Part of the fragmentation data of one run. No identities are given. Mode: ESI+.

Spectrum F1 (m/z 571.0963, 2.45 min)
strong (>30%): 301.0609
medium (5-30%): 279.0779 293.0009 302.0636
weak (<5%): 155.9882 204.0247 226.0094 296.0795 303.0584 307.0724 344.9906 363.0016

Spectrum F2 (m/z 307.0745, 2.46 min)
strong (>30%): 120.0178 123.0529 124.0611 183.9866 204.0249 241.0927 307.0741
medium (5-30%): 65.0043 93.0046 95.0311 96.0389 108.0162 116.9595 122.0438 136.0151 138.0333 148.0275 186.0126 213.0953 242.0968
weak (<5%): 98.9481 110.0416 125.0477 125.0622 184.9946 206.0202 212.0900 214.0803

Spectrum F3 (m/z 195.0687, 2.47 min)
strong (>30%): 138.0417
medium (5-30%): 83.0291 110.0440 123.0165 132.9332 150.9460 154.0505 195.0684
weak (<5%): 70.0318 72.9040 98.0306 109.0121 139.0450 142.9307

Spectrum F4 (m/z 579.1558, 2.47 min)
strong (>30%): 301.0613
medium (5-30%): 302.0645 307.0750
weak (<5%): 183.9867 204.0249 226.0096 303.0598 308.0763

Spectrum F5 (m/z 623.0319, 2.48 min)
strong (>30%): 477.9850 540.0037 558.0142 623.0312
medium (5-30%): 289.9304 331.9444 351.9512 393.9630 413.9703 415.9660 455.9822 457.9785 475.9897 541.0076
weak (<5%): 125.9656 269.9232 287.9354 290.9142 291.9271 329.9470 333.9399 353.9470 373.9572 391.9674 395.9578 478.9791

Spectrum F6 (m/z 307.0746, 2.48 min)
strong (>30%): 120.0179 123.0528 124.0605 183.9855 204.0262 241.0934 307.0733
medium (5-30%): 65.0050 92.0189 93.0032 95.0319 96.0392 98.9454 108.0158 122.0450 136.0135 138.0294 148.0273 186.0129 196.0671 205.0276 213.0948 214.0970 238.0732 289.9924
weak (<5%): 195.9563 210.0387 242.0997

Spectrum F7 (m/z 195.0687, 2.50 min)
strong (>30%): 138.0418
medium (5-30%): 83.0287 109.0120 110.0434 123.0164 132.9332 150.9459 154.0503 195.0684
weak (<5%): 69.0119 70.0321 98.0308 111.0278 124.0855 139.0439 142.9304

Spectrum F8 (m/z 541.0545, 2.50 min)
strong (>30%): 155.9889 271.0185
medium (5-30%): 108.0165 156.9918 272.0208 273.0155
weak (<5%): 92.0195 116.0003 157.9857

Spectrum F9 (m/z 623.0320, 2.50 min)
strong (>30%): 477.9857 540.0041 558.0140 623.0316
medium (5-30%): 289.9316 331.9442 351.9515 393.9627 413.9716 415.9669 455.9841 457.9777 475.9898 541.0073
weak (<5%): 269.9245 287.9344 290.9148 291.9270 329.9495 333.9394 353.9448 373.9578 391.9669 395.9588 478.9840

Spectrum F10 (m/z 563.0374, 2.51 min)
strong (>30%): 155.9900 279.0779 293.0007 344.9907 363.0007
medium (5-30%): 108.0158 110.0439 124.0611 156.0532 186.0135 204.0262 235.1009 253.1140 271.0165 280.0807 281.0742 282.0777 289.9974 294.0044 295.0004 296.0780 308.9674 311.0120 326.9782 345.9886 363.9989 371.0633 426.2182

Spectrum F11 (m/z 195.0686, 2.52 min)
strong (>30%): 110.0432 138.0419
medium (5-30%): 83.0289 123.0165 132.9334 150.9456 154.0508 195.0685
weak (<5%): 70.0318 72.9043 109.0112 111.0278 124.0869 139.0445 142.9294

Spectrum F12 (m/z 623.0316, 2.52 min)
strong (>30%): 477.9856 540.0032 558.0142 623.0309
medium (5-30%): 289.9310 331.9439 351.9507 393.9637 413.9710 415.9654 455.9833 457.9789 475.9907 541.0076
weak (<5%): 125.9650 269.9249 287.9356 290.9146 291.9262 329.9481 333.9416 352.9349 353.9480 373.9572 391.9685 395.9581 411.9731 478.9819

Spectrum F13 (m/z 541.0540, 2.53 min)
strong (>30%): 155.9887 271.0184
medium (5-30%): 108.0166 156.9918 272.0205 273.0148
weak (<5%): 92.0194 116.0006 157.9857

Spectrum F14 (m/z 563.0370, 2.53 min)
strong (>30%): 155.9887 204.0252 279.0787 293.0019 344.9898 363.0009
medium (5-30%): 108.0165 110.0434 124.0610 156.0555 186.0112 235.1052 253.1163 271.0167 280.0791 281.0784 282.0856 294.0047 296.0780 301.0587 308.9704 311.0125 326.9800 335.0365 345.9875 353.0536 371.0592 426.2123

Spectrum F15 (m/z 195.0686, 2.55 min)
strong (>30%): 110.0436 138.0417
medium (5-30%): 83.0292 109.0118 123.0167 132.9333 139.0430 150.9453 154.0503 195.0689
weak (<5%): 70.0312 70.9242 98.0311 124.0859

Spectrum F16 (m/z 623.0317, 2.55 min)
strong (>30%): 477.9849 540.0036 558.0145 623.0319
medium (5-30%): 269.9242 289.9305 329.9494 331.9445 351.9517 353.9455 373.9570 393.9636 413.9706 415.9671 455.9828 457.9801 475.9895 541.0043
weak (<5%): 125.9658 287.9352 290.9165 291.9264 311.9360 333.9396 395.9606 478.9781

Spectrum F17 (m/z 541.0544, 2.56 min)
strong (>30%): 155.9886 271.0178
medium (5-30%): 108.0163 156.9910 272.0214 273.0150
weak (<5%): 116.0018 157.9858 279.0767 371.0618

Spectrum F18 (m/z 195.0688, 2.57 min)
strong (>30%): 138.0417
medium (5-30%): 83.0291 110.0434 123.0168 195.0688
weak (<5%): 69.0111 70.0316 98.0311 109.0122 111.0279 124.0858 132.9328 139.0445 150.9456 154.0505

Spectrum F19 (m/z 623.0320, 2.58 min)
strong (>30%): 477.9850 540.0039 558.0146 623.0307
medium (5-30%): 287.9354 289.9309 331.9438 351.9516 393.9633 413.9705 415.9666 455.9823 457.9784 475.9894 541.0086
weak (<5%): 269.9224 274.9186 290.9159 291.9254 311.9367 333.9409 353.9475 373.9566 391.9692 395.9590

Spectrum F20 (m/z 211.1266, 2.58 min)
strong (>30%): 70.0320 98.0308 110.0442 138.1031 154.0510 183.1299 211.1264
medium (5-30%): 72.0120 83.0300 86.0647 93.0146 108.0159 111.9993 114.0639 127.0607 132.9330 139.1084 150.9457 153.0441 155.0541 155.1335 166.0994 167.1323 194.0980 196.0676
weak (<5%): 96.0500 108.0478 125.0435

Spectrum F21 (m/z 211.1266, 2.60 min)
strong (>30%): 70.0317 98.0306 110.0436 114.0640 138.1036 154.0504 211.1263
medium (5-30%): 68.0157 72.0115 72.9032 83.0298 86.0662 93.0155 95.0329 111.9991 115.0596 127.0630 132.9328 148.9534 150.9454 153.0424 155.0574 155.1319 156.0574 166.1005 183.1290 186.0354 209.1126

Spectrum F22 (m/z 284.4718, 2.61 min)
strong (>30%): 108.0163 110.0437 155.9886 156.0547 211.1017 235.1031
medium (5-30%): 70.0310 92.0193 93.0204 98.9464 112.0591 129.9927 152.0475 156.9938 162.0806 166.0412 169.0777 185.0851 207.1052 217.0915 228.1264 231.1094 253.1129
weak (<5%): 109.0201 120.0543 138.0409 141.0782 236.1054

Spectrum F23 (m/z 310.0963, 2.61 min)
strong (>30%): 210.0372 238.0706 282.0637 310.0957
medium (5-30%): 98.9456 110.0440 182.0396 210.0734 239.0753 283.0681
weak (<5%): 116.9590 211.0407 211.0778 231.1086

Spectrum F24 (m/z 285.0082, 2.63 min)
strong (>30%): 92.0194 108.0165 155.9889
medium (5-30%): 109.0198 110.0425 129.9911
weak (<5%): 65.0052 70.0320 80.0173 93.0219 131.9888 156.0544 156.9913 211.1014

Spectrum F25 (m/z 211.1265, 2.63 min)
strong (>30%): 70.0317 98.0309 110.0431 114.0642 138.1033 154.0520 183.1271 211.1266
medium (5-30%): 72.0102 72.0482 83.0294 86.0665 90.8725 92.0191 93.0154 111.0445 124.0485 125.0469 127.0599 132.9342 135.0665 139.1061 150.9471 153.0435 155.0555 155.1318 184.1341 185.9537

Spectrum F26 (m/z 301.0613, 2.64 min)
strong (>30%): 238.0703
medium (5-30%): 93.0035 108.0168 110.0439 120.0183 136.0162 148.0275 155.9902 182.0412 183.9846 210.0356 210.0737 239.0734 270.0985
weak (<5%): 65.0052 92.0204 94.0093 98.9450 116.0007 116.9595 129.0740 195.0712 211.0790 215.0036 271.1039

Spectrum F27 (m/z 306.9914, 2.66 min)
strong (>30%): 210.0375 210.0726 238.0711 282.0637
medium (5-30%): 98.9466 108.0170 110.0448 182.0413 239.0751 283.0672
weak (<5%): 70.0315 92.0194 115.0574 116.9592 129.9911 130.9753 155.0587 155.9899 180.0632 185.9523 195.0692 203.9681 211.0398 211.0739 221.9753 231.1081 236.0589 243.0294

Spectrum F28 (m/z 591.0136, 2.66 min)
strong (>30%): 306.9915 308.9892
medium (5-30%): 155.9891 285.0077 307.9929 358.9811 376.9913
weak (<5%): 108.0164 287.0054 309.9912 322.9589 324.9997 340.9664 360.9747 378.9889

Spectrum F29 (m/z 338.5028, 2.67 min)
strong (>30%): 110.0433 320.1389
medium (5-30%): 70.0336 84.0501 120.0557 129.0760 130.0593 139.1006 147.0887 156.0542 161.0392 161.0812 167.0957 168.0935 184.0891 189.0353 195.0617 217.1147 226.1131 231.1084 240.1175 244.1504 248.1329 266.1517 274.9603 292.9749 321.1402 331.1062

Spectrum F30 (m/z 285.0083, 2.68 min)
strong (>30%): 92.0195 108.0165 155.9887
medium (5-30%): 65.0046 109.0199 110.0326 129.9913
weak (<5%): 80.0177 93.0227 131.9884 156.9924 157.9855

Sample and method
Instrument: impact HD
Run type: pooled QC
Title: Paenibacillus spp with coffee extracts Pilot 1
